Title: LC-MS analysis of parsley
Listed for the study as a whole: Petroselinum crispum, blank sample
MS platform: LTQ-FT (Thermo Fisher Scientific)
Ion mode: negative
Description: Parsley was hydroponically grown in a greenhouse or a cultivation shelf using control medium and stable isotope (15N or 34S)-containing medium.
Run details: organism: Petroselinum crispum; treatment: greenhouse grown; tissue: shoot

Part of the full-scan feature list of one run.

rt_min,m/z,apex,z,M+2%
50.21,1127.3830,5.3e4,1,24
50.21,591.1723,4.2e4,1,-
50.21,689.1722,3.6e4,1,-
50.21,941.4607,2.9e4,1,-
50.21,526.2341,2.6e4,-,-
50.21,689.3026,2.3e4,1,-
50.21,613.9323,2.2e4,-,-
50.21,1095.3573,2.1e4,1,-
50.21,480.4751,1.9e4,-,-
50.21,1117.3620,1.8e4,1,-
50.24,1183.3731,9.8e4,1,21
50.24,915.4449,6.2e4,1,-
50.24,753.3913,2.3e4,-,-
50.24,1181.3586,1.8e4,-,-
50.28,1117.5439,5.0e4,1,-
50.28,565.3234,5.0e4,1,-
50.28,1203.3627,2.3e4,1,-
50.28,480.4633,2.2e4,-,-
50.28,911.4139,1.8e4,1,-
50.31,443.1926,5.6e4,1,-
50.31,1257.3176,4.0e4,1,26
50.31,519.3179,2.9e4,1,-
50.31,1093.3408,2.9e4,1,-
50.31,736.7002,2.3e4,-,-
50.31,1287.3267,2.0e4,1,-
50.31,1179.3435,1.9e4,1,-
50.35,607.1672,8.0e4,1,-
50.35,1343.3165,4.2e4,1,-
50.38,681.3706,7.9e4,1,-
50.38,1000.3029,2.8e4,-,-
50.38,551.1413,1.9e4,-,-
50.41,1125.2728,8.5e4,1,18
50.41,965.3311,8.2e4,-,-
50.41,633.1832,5.8e4,1,-
50.41,961.2990,4.3e4,1,-
50.41,703.2820,4.2e4,1,-
50.41,613.2508,3.7e4,1,-
50.41,973.2265,2.3e4,1,-
50.41,575.2717,1.9e4,-,-
50.41,1229.4151,1.9e4,1,-
